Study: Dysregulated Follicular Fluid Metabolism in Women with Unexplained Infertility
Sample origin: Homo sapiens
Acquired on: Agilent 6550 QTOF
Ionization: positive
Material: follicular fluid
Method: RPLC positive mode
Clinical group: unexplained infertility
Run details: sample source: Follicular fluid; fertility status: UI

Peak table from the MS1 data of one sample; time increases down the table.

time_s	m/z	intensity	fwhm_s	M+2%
1046	161.0507	2.5e3	38	-
1046	221.1093	2.4e3	34	-
1046	175.0874	1.9e3	40	-
1046	137.0356	1.8e3	30	-
1046	186.9998	1.4e3	102	-
1046	219.1112	1.4e3	28	-
1046	198.0258	1.2e3	22	-
1046	158.0719	1.2e3	53	-
1046	328.9536	1.1e3	37	-
1046	167.0649	9.8e2	28	-
1046	203.0452	9.2e2	70	-
1046	248.9813	9.2e2	22	-
1046	171.0555	9.1e2	46	-
1046	136.9919	8.6e2	32	-
1046	146.0684	8.0e2	28	-
1046	138.9880	7.5e2	28	-
1046	222.1091	7.2e2	33	-
1046	180.9487	6.9e2	52	-
1046	218.0988	6.8e2	17	-
1046	220.0893	6.7e2	62	-
1046	219.0177	6.2e2	23	-
1046	235.0003	6.0e2	22	-
1046	165.1245	5.7e2	25	-
1046	196.0298	5.5e2	16	-
1046	268.9436	5.1e2	30	-
1046	170.9592	5.0e2	18	-
1046	127.1201	4.9e2	26	-
1049	162.0477	1.3e4	30	-
1049	163.0329	1.2e4	30	-
1049	160.0521	1.2e4	30	-
1049	181.0588	8.4e3	38	-
1049	180.0630	8.3e3	30	-
1049	175.0149	6.3e3	30	-
1049	199.9971	6.3e3	89	-
1049	209.0731	5.5e3	30	-
1049	161.0368	4.9e3	30	-
1049	197.0281	4.4e3	38	-
1049	258.0378	3.8e3	38	-
1049	239.0475	3.2e3	32	-
1049	147.0203	3.0e3	32	-
1049	117.0469	2.9e3	38	-
1049	189.0308	2.9e3	37	-
1049	213.0137	2.9e3	30	-
1049	211.0174	2.9e3	45	-
1049	221.0732	2.7e3	30	-
1049	239.0278	2.6e3	46	-
1049	259.0511	2.3e3	55	-
1049	219.0935	2.3e3	30	-
1049	238.0287	2.3e3	42	-
1049	175.0494	2.2e3	20	-
1049	287.0491	1.9e3	35	-
1049	133.0411	1.8e3	34	-
1049	204.0043	1.4e3	144	-
1049	101.0169	1.4e3	32	-
1049	229.0080	1.3e3	35	-
1049	250.9776	1.3e3	26	-
1049	258.9253	1.2e3	62	-
1049	149.0343	1.2e3	30	-
1049	102.0110	1.1e3	26	-
1049	300.9597	1.0e3	35	-
1049	275.0055	1.0e3	24	-
1049	199.0864	9.9e2	25	-
1049	227.0128	9.6e2	56	-
1049	204.0580	9.4e2	37	-
1049	189.0649	8.8e2	55	-
1049	238.9902	8.6e2	28	-
1049	145.0330	7.7e2	55	-
1049	270.9136	7.7e2	46	-
1049	192.0575	7.6e2	16	-
1049	146.9770	7.0e2	77	-
1049	215.9665	6.7e2	32	-
1049	280.9069	6.5e2	42	-
1049	184.9839	6.0e2	45	-
1049	319.0132	5.8e2	25	-
1049	102.9458	5.8e2	33	-
1049	123.0017	5.8e2	25	-
1049	331.0256	5.0e2	28	-
1049	268.9180	5.0e2	38	-
1049	458.8922	3.8e2	13	-
1053	255.0432	5.4e3	49	-
1053	191.0824	2.8e3	36	-
1053	241.0438	1.5e3	40	-
1053	273.0093	1.5e3	49	-
1053	128.9972	1.4e3	134	-
1053	161.0686	1.3e3	74	-
1053	159.0577	1.3e3	20	-
1053	182.0586	1.3e3	28	-
1053	216.9653	1.1e3	38	-
1053	127.0708	9.7e2	67	-
1053	193.0442	9.5e2	50	-
1053	133.9252	9.3e2	81	-
1053	180.0144	8.9e2	22	-
1053	215.0127	8.5e2	12	-
1053	269.0587	7.3e2	35	-
1053	378.8869	7.1e2	16	-
1053	235.0705	6.8e2	83	-
1053	231.0500	6.8e2	93	-
1053	202.0061	6.4e2	28	-
1053	434.8526	6.1e2	174	-
1053	194.0780	6.0e2	25	-
1053	212.0173	5.7e2	35	-
1053	138.9607	5.6e2	32	-
1053	253.0633	5.0e2	32	-
1053	271.0732	4.5e2	16	-
1053	145.9970	4.3e2	22	-
1054	257.0394	1.7e4	45	-
1054	214.9681	2.5e3	42	-
1054	200.9983	1.7e3	56	-
1054	144.9795	1.7e3	57	-
1054	125.0582	1.6e3	71	-
1054	207.0575	1.5e3	37	-
1054	316.0092	1.4e3	66	-
1054	316.9662	1.3e3	40	-
1054	181.0086	1.1e3	30	-
1054	256.0429	1.1e3	37	-
1054	181.9844	9.4e2	35	-
1054	360.9300	8.1e2	28	-
1054	156.0104	7.8e2	29	-
1054	170.0208	7.6e2	71	-
1054	214.0117	7.4e2	49	-
1054	227.0717	7.3e2	32	-
1054	335.0346	6.7e2	94	-
1054	275.9772	6.5e2	91	-
1054	245.0974	6.2e2	69	-
1054	222.9826	6.0e2	16	-
1054	231.0248	5.9e2	54	-
1054	114.9641	5.4e2	132	-
1054	215.9844	4.0e2	11	-
1057	240.0241	3.5e3	45	-
1057	169.9872	2.4e3	131	-
1057	198.0012	2.4e3	40	-
1057	131.9271	2.3e3	144	-
1057	376.8936	1.9e3	70	-
1057	237.0330	1.9e3	42	-
1057	274.9788	1.7e3	53	-
1057	179.9872	1.2e3	38	-
1057	333.0214	1.2e3	49	-
1057	114.0628	1.1e3	52	-
1057	142.0483	1.0e3	75	-
1057	241.0154	9.7e2	25	-
1057	320.8947	8.4e2	107	-
1057	111.9664	8.4e2	86	-
1057	418.9013	7.6e2	23	-
1057	284.9276	6.3e2	49	-
1057	208.9509	5.5e2	94	-
1057	267.0733	4.8e2	86	-
1057	314.9726	4.8e2	15	-
1057	318.9312	4.7e2	28	-
1057	436.8477	3.8e2	16	-
1058	114.9819	1.9e3	84	-
1058	127.9767	1.5e3	129	-
1058	156.9753	1.3e3	58	-
1058	277.9727	1.1e3	45	-
1058	122.0227	7.1e2	35	-
1058	183.0016	5.6e2	32	-
1062	276.9744	3.3e3	103	-
1062	148.9423	3.3e3	152	-
1062	329.0244	1.5e3	30	-
1062	103.9534	9.0e2	66	-
1062	256.9681	6.2e2	127	-
1062	285.0533	6.1e2	46	-
1062	215.0169	5.9e2	50	-
1062	155.0669	5.6e2	37	-
1062	317.9618	5.5e2	24	-
1062	207.9810	3.6e2	20	-
1064	159.9681	1.7e3	132	-
1064	278.9653	1.0e3	16	-
1064	147.9806	7.7e2	46	-
1064	192.9290	7.5e2	50	-
1064	171.9789	6.4e2	105	-
1064	137.1297	5.8e2	58	-
1064	132.1182	5.8e2	62	-
1064	166.0489	5.6e2	38	-
1064	278.9102	4.4e2	25	-
1064	334.9429	4.2e2	51	-
1064	115.9771	4.1e2	36	-
1064	334.9086	3.8e2	46	-
1064	622.0193	3.6e2	15	-
1066	378.9347	8.2e2	28	-
1066	136.0385	8.2e2	20	-
1066	370.3491	5.6e2	277	-
1066	139.9608	4.9e2	62	-
1066	239.9712	4.9e2	24	-
1066	237.0637	4.3e2	26	-
1070	155.9719	2.0e3	91	-
1070	142.9774	7.8e2	68	-
1070	258.9644	6.3e2	107	-
1070	140.9864	5.9e2	55	-
1070	117.9889	5.7e2	21	-
1070	377.8937	5.5e2	30	-
1070	190.9679	5.4e2	50	-
1074	172.0037	3.7e3	171	-
1074	189.9682	3.1e3	147	-
1074	317.0072	1.3e3	101	-
1074	170.0488	6.7e2	33	-
1074	297.2376	5.1e2	83	-
1074	131.1598	5.1e2	79	-
1076	122.0946	4.7e2	14	-
1076	268.0994	4.4e2	62	-
1076	257.2624	4.3e2	70	-
